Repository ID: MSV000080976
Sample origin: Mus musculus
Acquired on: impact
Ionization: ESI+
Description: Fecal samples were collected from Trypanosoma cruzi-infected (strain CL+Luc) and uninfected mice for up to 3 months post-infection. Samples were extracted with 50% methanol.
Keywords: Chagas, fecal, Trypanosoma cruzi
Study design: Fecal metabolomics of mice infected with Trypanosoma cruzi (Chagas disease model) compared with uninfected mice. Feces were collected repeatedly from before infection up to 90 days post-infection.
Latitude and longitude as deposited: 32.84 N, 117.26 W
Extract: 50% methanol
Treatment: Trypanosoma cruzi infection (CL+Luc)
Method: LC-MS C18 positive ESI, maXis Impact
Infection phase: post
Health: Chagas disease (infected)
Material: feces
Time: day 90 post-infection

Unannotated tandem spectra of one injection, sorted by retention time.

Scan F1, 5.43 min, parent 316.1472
Intense (>40%): 180.105, 240.057
Moderate (10-40%): 124.081, 204.037, 222.048, 258.067
Faint (<10%): 120.086, 121.096, 178.057, 181.108, 196.068, 214.080, 224.063, 242.072

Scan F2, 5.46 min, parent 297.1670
Intense (>40%): 123.049
Moderate (10-40%): 154.080, 166.090, 174.095, 203.115
Faint (<10%): 95.091, 124.053, 134.064, 163.080, 180.105, 191.064, 209.074, 232.137, 249.105

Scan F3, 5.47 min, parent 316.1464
Intense (>40%): 180.105
Moderate (10-40%): 124.080, 204.037, 222.047, 224.062, 240.058, 242.073, 258.068
Faint (<10%): 121.093, 138.096, 178.058, 181.109, 196.069, 206.053

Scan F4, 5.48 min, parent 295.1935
Intense (>40%): 123.048
Moderate (10-40%): 154.079, 166.090, 174.093, 203.116
Faint (<10%): 124.051, 131.079, 133.021, 137.063, 145.072, 153.072, 163.079, 180.104, 232.136

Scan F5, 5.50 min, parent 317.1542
Intense (>40%): 180.105
Moderate (10-40%): 124.079, 181.108, 222.047, 224.062, 240.058, 242.072, 258.068
Faint (<10%): 120.086, 138.096, 196.068, 204.037, 206.052, 214.077

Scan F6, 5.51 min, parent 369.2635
Intense (>40%): 369.261
Moderate (10-40%): 367.245
Faint (<10%): 105.074, 119.091, 133.106, 145.108, 159.125, 161.137, 180.105, 185.136, 199.151, 201.166, 355.268, 367.205

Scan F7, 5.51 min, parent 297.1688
Intense (>40%): 123.048, 131.078, 154.080, 166.090, 180.105
Moderate (10-40%): 95.091, 110.065, 125.086, 126.096, 153.072, 163.080, 174.094, 203.116, 232.138

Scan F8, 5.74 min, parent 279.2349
Intense (>40%): 81.075, 93.075, 95.090, 105.075, 107.090, 109.107, 119.091, 135.121, 147.122, 170.081, 177.090, 184.099, 197.106, 225.137

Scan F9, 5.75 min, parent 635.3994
Intense (>40%): 635.399
Moderate (10-40%): 563.378
Faint (<10%): 536.237, 564.381, 565.384

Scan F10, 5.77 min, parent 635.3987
Intense (>40%): 635.399
Moderate (10-40%): 563.378
Faint (<10%): 564.381, 565.383

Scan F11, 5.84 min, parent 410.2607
Intense (>40%): 145.105, 149.137, 309.261, 355.266
Moderate (10-40%): 133.105, 147.122, 159.123, 161.137, 215.184, 337.249, 356.268, 357.276, 373.273, 401.253

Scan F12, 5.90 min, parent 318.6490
Intense (>40%): 264.021, 282.031
Moderate (10-40%): 145.106, 159.122, 202.021, 210.048, 220.031, 228.058, 238.043, 246.011, 254.037, 256.052, 300.041
Faint (<10%): 283.034

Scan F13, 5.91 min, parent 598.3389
Intense (>40%): 162.059, 190.053, 208.064, 355.266
Moderate (10-40%): 146.064, 163.062, 180.105, 209.067, 356.269
Faint (<10%): 191.058, 337.255, 462.270

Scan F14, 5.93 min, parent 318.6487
Intense (>40%): 282.031
Moderate (10-40%): 147.121, 202.020, 210.048, 220.031, 222.009, 228.057, 238.041, 246.011, 254.036, 256.051, 264.021, 283.034, 300.041

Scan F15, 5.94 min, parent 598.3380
Intense (>40%): 162.059, 190.053, 208.064, 355.265
Moderate (10-40%): 146.064, 163.062, 209.067, 356.269
Faint (<10%): 180.106, 191.057

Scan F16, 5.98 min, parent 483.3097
Intense (>40%): 335.192, 353.202, 483.310
Moderate (10-40%): 149.100, 317.181, 336.194, 481.290
Faint (<10%): 189.131, 203.055, 282.031, 333.236, 354.205, 355.264, 467.210

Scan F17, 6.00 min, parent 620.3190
Intense (>40%): 230.046, 620.320
Moderate (10-40%): 231.049, 413.268
Faint (<10%): 355.264, 414.272, 618.438

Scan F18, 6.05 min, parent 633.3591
Intense (>40%): 633.359
Moderate (10-40%): 130.090, 144.106, 374.224, 563.380
Faint (<10%): 85.034, 119.089, 131.091, 164.042, 227.159, 261.143, 375.228, 411.260, 564.382

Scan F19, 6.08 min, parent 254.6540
Intense (>40%): 105.074, 107.090, 109.106, 147.121, 170.082, 177.088, 193.043, 225.136
Moderate (10-40%): 95.090, 130.052, 143.060, 171.090, 178.096, 217.078

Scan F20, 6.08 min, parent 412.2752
Intense (>40%): 357.281
Moderate (10-40%): 135.121, 147.121, 149.137, 161.137, 215.185, 247.174, 358.284, 395.228
Faint (<10%): 109.105, 133.106, 175.152, 195.142, 261.190

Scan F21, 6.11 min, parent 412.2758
Intense (>40%): 357.282
Moderate (10-40%): 135.121, 147.121, 149.137, 161.137, 163.152, 175.152, 215.183, 221.158, 247.172, 275.203, 358.284, 395.227
Faint (<10%): 261.186

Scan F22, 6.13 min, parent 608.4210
Intense (>40%): 357.281, 449.259
Moderate (10-40%): 358.284, 431.248, 447.243, 450.263, 467.269
Faint (<10%): 359.287, 432.252, 448.247, 465.254, 468.271

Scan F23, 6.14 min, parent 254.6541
Intense (>40%): 91.059, 93.075, 95.090, 105.075, 107.090, 109.106, 119.091, 121.105, 170.082, 177.089, 189.047, 203.063, 217.078, 225.136

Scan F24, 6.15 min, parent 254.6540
Intense (>40%): 81.075, 91.060, 93.075, 95.091, 105.075, 107.090, 119.091, 143.058, 170.084, 177.090, 178.098, 203.063, 217.078, 225.136

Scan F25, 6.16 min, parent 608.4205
Intense (>40%): 357.281, 449.259
Moderate (10-40%): 358.284, 431.247, 447.243, 450.263, 467.269
Faint (<10%): 247.172, 339.273, 359.287, 413.239, 432.253, 465.253, 468.271

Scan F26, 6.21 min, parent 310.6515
Intense (>40%): 248.026, 266.037
Moderate (10-40%): 119.090, 186.026, 202.021, 204.037, 220.031, 222.047, 230.016, 238.043, 240.058, 284.046
Faint (<10%): 145.105, 267.039

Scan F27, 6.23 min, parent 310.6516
Intense (>40%): 238.042, 248.026, 266.037
Moderate (10-40%): 145.106, 186.026, 202.021, 204.037, 220.031, 222.047, 230.016, 240.058, 267.041, 284.047
Faint (<10%): 159.121

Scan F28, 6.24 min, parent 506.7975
Intense (>40%): 248.027, 266.037, 355.265, 357.281
Moderate (10-40%): 230.016, 267.039, 284.047, 356.269, 358.288, 429.232, 431.249, 447.244, 449.257, 465.252

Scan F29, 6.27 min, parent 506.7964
Intense (>40%): 248.026, 266.038, 355.266, 357.280
Moderate (10-40%): 230.017, 267.039, 284.047, 356.269, 411.228, 429.231, 431.247, 447.239, 449.257, 465.254

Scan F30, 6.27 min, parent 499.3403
Intense (>40%): 497.320, 499.341
Faint (<10%): 333.242, 433.281, 461.295, 461.797, 479.315, 497.805

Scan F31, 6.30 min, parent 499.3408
Intense (>40%): 497.317, 499.340
Moderate (10-40%): 461.294, 497.806
Faint (<10%): 333.244, 461.793, 462.298, 479.313

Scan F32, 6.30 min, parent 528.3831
Intense (>40%): 142.031
Faint (<10%): 161.137, 285.259, 411.199, 429.196

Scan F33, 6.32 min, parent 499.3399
Intense (>40%): 497.312, 499.341
Moderate (10-40%): 461.294, 497.804
Faint (<10%): 333.244, 433.283, 461.795, 479.312

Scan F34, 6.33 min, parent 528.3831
Intense (>40%): 142.030
Faint (<10%): 135.122, 411.199, 429.206, 525.317

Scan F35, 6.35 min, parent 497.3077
Intense (>40%): 495.310, 497.313
Moderate (10-40%): 333.242, 461.290, 461.797
Faint (<10%): 131.075, 135.122, 184.079, 357.283, 367.220, 449.258, 457.236, 479.315, 481.331

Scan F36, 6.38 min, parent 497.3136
Intense (>40%): 495.310, 497.318
Moderate (10-40%): 184.076, 449.256, 461.293
Faint (<10%): 121.105, 123.122, 175.117, 333.242, 337.211, 367.217, 433.277, 457.231, 481.336

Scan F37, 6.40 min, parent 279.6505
Intense (>40%): 104.112, 184.077
Moderate (10-40%): 86.102, 95.091, 125.004, 131.006, 136.935, 154.946, 162.950, 180.961, 198.971, 216.979, 225.137, 228.981

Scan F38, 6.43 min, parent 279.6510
Intense (>40%): 104.112, 184.077
Moderate (10-40%): 112.996, 125.005, 131.007, 136.934, 154.947, 172.957, 180.960, 190.967, 198.971, 216.980, 225.135, 228.980

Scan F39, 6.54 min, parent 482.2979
Intense (>40%): 482.298
Moderate (10-40%): 446.289, 446.788
Faint (<10%): 103.078, 131.074, 149.100, 189.131, 201.101, 230.120, 308.296, 397.271, 447.295, 479.279, 480.284

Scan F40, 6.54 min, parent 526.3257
Intense (>40%): 526.322
Moderate (10-40%): 142.030, 490.312, 490.816
Faint (<10%): 131.075, 147.120, 161.138, 165.095, 181.082, 201.101, 223.136, 230.123, 385.223, 491.316

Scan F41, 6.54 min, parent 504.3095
Intense (>40%): 504.311
Moderate (10-40%): 468.301, 468.805, 469.305, 501.357
Faint (<10%): 131.075, 184.079, 194.110, 201.100, 230.121, 259.144, 385.223, 502.317, 502.357

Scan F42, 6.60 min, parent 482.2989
Intense (>40%): 482.299
Moderate (10-40%): 446.289
Faint (<10%): 106.069, 149.101, 165.097, 333.242, 339.295, 397.274, 446.788, 447.290, 463.281, 464.288, 479.276, 479.309

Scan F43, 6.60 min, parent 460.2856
Intense (>40%): 149.100, 151.080, 460.286
Moderate (10-40%): 133.107, 189.131, 191.110, 205.125, 424.271
Faint (<10%): 107.090, 119.089, 121.105, 135.122, 147.120, 203.150

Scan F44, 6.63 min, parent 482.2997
Intense (>40%): 482.300
Moderate (10-40%): 446.285, 446.787
Faint (<10%): 149.103, 159.122, 165.095, 308.294, 331.231, 353.202, 361.183, 397.271, 479.280, 479.317, 480.316

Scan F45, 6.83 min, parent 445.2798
Intense (>40%): 445.280
Moderate (10-40%): 149.101, 189.132, 201.098, 230.121, 409.270, 409.772
Faint (<10%): 95.089, 109.107, 147.123, 149.136, 150.104, 174.096, 194.110

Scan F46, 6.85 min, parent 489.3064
Intense (>40%): 489.307
Moderate (10-40%): 453.300, 453.799, 487.375
Faint (<10%): 117.095, 131.092, 133.108, 165.095, 194.112, 317.172, 419.180, 433.240, 454.297, 486.364

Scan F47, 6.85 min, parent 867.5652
Intense (>40%): 867.565
Faint (<10%): 131.075, 795.547, 796.547

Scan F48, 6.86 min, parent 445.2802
Intense (>40%): 149.101, 445.281
Moderate (10-40%): 120.085, 145.105, 151.080, 189.130, 194.109, 201.101, 230.121, 409.271, 409.769
Faint (<10%): 147.121, 174.096, 425.346

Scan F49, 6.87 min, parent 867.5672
Intense (>40%): 867.567
Faint (<10%): 131.076, 795.544, 796.551

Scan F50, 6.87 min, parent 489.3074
Intense (>40%): 489.308
Moderate (10-40%): 487.375
Faint (<10%): 81.076, 117.097, 121.103, 133.105, 149.100, 161.085, 183.122, 419.175, 443.254, 453.296, 453.795, 486.367

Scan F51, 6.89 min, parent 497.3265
Intense (>40%): 497.326
Moderate (10-40%): 184.077, 495.311
Faint (<10%): 104.111, 107.088, 125.003, 131.076, 166.068, 185.082, 313.271, 419.229, 460.276, 477.270, 479.312

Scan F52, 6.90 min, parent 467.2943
Intense (>40%): 467.295
Moderate (10-40%): 149.100, 465.300
Faint (<10%): 109.107, 174.095, 175.117, 189.131, 292.304, 301.153, 315.231, 345.119, 347.132, 355.217, 431.280

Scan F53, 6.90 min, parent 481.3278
Intense (>40%): 481.331
Moderate (10-40%): 317.249
Faint (<10%): 104.113, 123.121, 124.080, 149.101, 165.096, 184.076, 187.039, 278.251, 293.274, 318.251, 355.216, 479.319

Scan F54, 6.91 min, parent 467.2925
Intense (>40%): 467.296
Moderate (10-40%): 149.100, 465.300
Faint (<10%): 155.014, 161.138, 180.103, 189.131, 223.109, 292.304, 301.157, 337.206, 355.223, 438.298, 447.260

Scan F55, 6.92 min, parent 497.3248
Intense (>40%): 497.326
Moderate (10-40%): 184.077, 495.312
Faint (<10%): 104.112, 121.104, 124.042, 125.005, 131.078, 245.123, 337.204, 415.317, 431.248, 477.302, 478.334

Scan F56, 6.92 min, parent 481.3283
Intense (>40%): 481.329
Faint (<10%): 104.114, 124.081, 135.119, 165.096, 184.076, 187.040, 224.092, 240.099, 293.274, 317.247, 318.248, 355.218, 479.310

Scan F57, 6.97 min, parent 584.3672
Intense (>40%): 584.368
Moderate (10-40%): 131.074, 548.356, 548.860
Faint (<10%): 103.080, 146.066, 201.099, 214.051, 230.121, 259.142, 299.143, 549.359, 549.861, 581.429

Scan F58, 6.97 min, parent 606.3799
Intense (>40%): 606.380
Moderate (10-40%): 131.074, 570.369, 570.873
Faint (<10%): 103.080, 142.942, 199.025, 255.160, 313.160, 557.281, 571.373, 571.878, 603.407, 604.391

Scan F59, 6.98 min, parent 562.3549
Intense (>40%): 562.354
Moderate (10-40%): 131.075, 526.343, 526.844
Faint (<10%): 103.081, 146.065, 174.057, 201.098, 230.121, 259.142, 385.222, 443.268, 527.347, 559.365

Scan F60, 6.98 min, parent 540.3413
Intense (>40%): 540.341
Moderate (10-40%): 504.332, 504.831
Faint (<10%): 103.079, 117.096, 131.076, 132.102, 181.084, 201.101, 230.119, 259.145, 327.177, 505.335, 538.358

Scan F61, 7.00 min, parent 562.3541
Intense (>40%): 562.354
Moderate (10-40%): 131.074, 526.343, 526.845
Faint (<10%): 103.080, 117.098, 146.062, 181.085, 201.100, 230.121, 259.138, 327.180, 527.345, 527.841

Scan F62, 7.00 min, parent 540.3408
Intense (>40%): 540.340
Moderate (10-40%): 504.327, 504.830
Faint (<10%): 103.081, 131.074, 132.078, 181.084, 194.110, 201.101, 230.118, 259.140, 485.265, 505.335, 521.334

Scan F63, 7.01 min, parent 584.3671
Intense (>40%): 584.366
Moderate (10-40%): 131.074, 548.356, 548.857
Faint (<10%): 103.080, 180.103, 194.109, 201.100, 230.119, 299.140, 327.178, 549.358, 549.851, 581.441

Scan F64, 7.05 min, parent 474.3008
Intense (>40%): 474.301
Moderate (10-40%): 438.290, 438.794
Faint (<10%): 131.075, 149.101, 161.136, 165.094, 181.085, 194.111, 201.101, 210.109, 230.122, 259.142, 439.295

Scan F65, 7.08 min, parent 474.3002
Intense (>40%): 474.301
Moderate (10-40%): 438.290, 438.792
Faint (<10%): 131.073, 165.093, 173.085, 181.086, 189.130, 194.109, 201.099, 230.119, 259.138, 389.256, 439.292

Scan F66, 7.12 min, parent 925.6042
Intense (>40%): 922.008, 925.606
Moderate (10-40%): 923.013
Faint (<10%): 924.012

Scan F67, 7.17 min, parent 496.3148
Intense (>40%): 496.314
Faint (<10%): 109.106, 117.097, 124.044, 155.012, 389.220, 447.260, 460.302, 460.803, 467.312, 467.818, 468.319, 493.292, 493.337

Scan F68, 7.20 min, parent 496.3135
Intense (>40%): 496.314
Faint (<10%): 155.016, 184.076, 194.112, 249.102, 313.209, 331.178, 449.254, 460.307, 467.311, 467.814, 493.296, 493.338, 494.330

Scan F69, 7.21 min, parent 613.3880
Intense (>40%): 613.388
Moderate (10-40%): 131.074, 577.378, 577.878
Faint (<10%): 103.080, 117.096, 175.138, 189.116, 201.101, 230.119, 288.162, 319.232, 578.381, 578.888

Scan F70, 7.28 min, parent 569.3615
Intense (>40%): 569.361
Faint (<10%): 103.044, 117.096, 131.075, 165.095, 175.138, 361.185, 389.248, 429.283, 533.349, 533.853, 534.355, 540.361, 540.857

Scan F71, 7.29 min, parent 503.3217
Intense (>40%): 467.312, 503.322
Moderate (10-40%): 467.813
Faint (<10%): 131.075, 194.108, 201.100, 230.119, 259.143, 468.315, 468.821, 500.380, 501.318, 501.352, 501.394

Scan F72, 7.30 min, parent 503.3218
Intense (>40%): 467.311, 503.322
Moderate (10-40%): 467.813
Faint (<10%): 131.074, 181.086, 201.099, 259.139, 389.255, 451.278, 468.314, 468.814, 501.330, 501.355

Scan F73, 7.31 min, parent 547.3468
Intense (>40%): 547.348
Faint (<10%): 117.096, 131.074, 175.138, 375.203, 433.245, 505.323, 511.340, 511.838, 512.333, 518.344, 518.847, 523.332, 545.357

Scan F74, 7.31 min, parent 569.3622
Intense (>40%): 569.361
Faint (<10%): 103.045, 117.096, 131.076, 142.943, 165.096, 175.138, 361.182, 419.227, 533.351, 533.854, 534.357, 540.365, 540.865

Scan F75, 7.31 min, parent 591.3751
Intense (>40%): 591.373
Faint (<10%): 103.044, 117.096, 131.073, 175.138, 233.180, 301.157, 313.201, 405.209, 555.364, 555.860, 556.363, 562.370, 563.387

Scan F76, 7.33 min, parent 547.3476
Intense (>40%): 547.348
Faint (<10%): 117.096, 131.076, 184.079, 317.160, 375.202, 433.244, 491.281, 505.315, 511.339, 511.839, 518.347, 518.839, 523.332

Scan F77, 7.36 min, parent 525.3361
Intense (>40%): 525.334
Moderate (10-40%): 184.078
Faint (<10%): 86.102, 104.112, 109.105, 117.094, 125.004, 131.076, 341.310, 447.256, 489.327, 489.827, 496.335, 496.833

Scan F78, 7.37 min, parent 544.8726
Intense (>40%): 117.096, 433.242, 505.326, 511.334, 511.841, 518.341
Moderate (10-40%): 103.042, 115.077, 131.071, 175.139, 518.850, 523.330, 541.335, 543.314

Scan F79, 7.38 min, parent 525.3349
Intense (>40%): 525.334
Moderate (10-40%): 184.077
Faint (<10%): 104.112, 117.096, 131.075, 313.202, 341.308, 389.216, 389.247, 487.327, 489.321, 496.333, 496.833, 505.295

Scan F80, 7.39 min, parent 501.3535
Intense (>40%): 467.311, 501.356
Moderate (10-40%): 467.814, 468.312, 499.373
Faint (<10%): 87.050, 117.094, 131.075, 151.079, 201.099, 337.272, 403.228, 498.363, 499.303

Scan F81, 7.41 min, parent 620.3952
Intense (>40%): 620.394
Moderate (10-40%): 131.074, 584.383, 584.884
Faint (<10%): 89.064, 103.079, 117.097, 132.079, 175.138, 230.120, 321.248, 353.201, 403.230, 585.385

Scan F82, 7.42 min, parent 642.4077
Intense (>40%): 642.408
Moderate (10-40%): 131.074, 165.096, 469.367, 606.397, 606.897
Faint (<10%): 103.080, 132.078, 189.117, 199.024, 346.268, 357.234, 470.374, 607.402

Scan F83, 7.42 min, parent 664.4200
Intense (>40%): 664.421
Moderate (10-40%): 628.409, 628.917
Faint (<10%): 103.079, 117.095, 131.076, 133.090, 201.102, 247.160, 346.278, 629.412, 635.418, 661.462, 662.473

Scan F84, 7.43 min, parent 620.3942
Intense (>40%): 620.396
Moderate (10-40%): 131.074, 584.384, 584.886
Faint (<10%): 103.079, 117.094, 189.117, 353.201, 371.211, 585.388, 585.892, 617.387

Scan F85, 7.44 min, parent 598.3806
Intense (>40%): 598.381
Moderate (10-40%): 131.075, 562.371, 562.873
Faint (<10%): 103.080, 117.097, 175.137, 189.118, 230.117, 259.142, 279.233, 563.375, 563.881, 594.853

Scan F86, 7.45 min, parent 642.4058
Intense (>40%): 642.407
Moderate (10-40%): 606.401
Faint (<10%): 117.096, 131.074, 165.094, 175.139, 189.116, 365.195, 469.367, 470.364, 557.285, 606.901, 607.400, 613.401

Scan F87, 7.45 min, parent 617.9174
Intense (>40%): 131.074, 584.381, 584.886
Moderate (10-40%): 103.081, 117.096, 175.138, 371.218, 585.392, 615.381, 616.368
Faint (<10%): 132.076, 137.099, 189.117, 591.387

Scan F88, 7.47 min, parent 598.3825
Intense (>40%): 598.381
Moderate (10-40%): 562.371
Faint (<10%): 103.042, 103.080, 117.095, 131.075, 132.077, 175.136, 230.121, 279.237, 562.870, 563.376, 569.370, 595.397

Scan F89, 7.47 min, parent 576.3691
Intense (>40%): 576.368
Moderate (10-40%): 540.357, 540.858
Faint (<10%): 103.081, 108.091, 117.096, 131.074, 175.137, 189.116, 375.198, 403.225, 541.360, 541.860, 573.371

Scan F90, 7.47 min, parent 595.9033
Intense (>40%): 131.075, 562.371, 562.871
Moderate (10-40%): 103.079, 117.096, 175.138, 344.175, 477.274, 563.373, 569.373, 569.884, 592.384
Faint (<10%): 443.258, 563.883

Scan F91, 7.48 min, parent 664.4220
Intense (>40%): 664.422
Faint (<10%): 103.045, 117.096, 131.074, 175.137, 186.127, 233.179, 625.449, 628.409, 628.910, 629.428, 661.390, 661.431, 662.438
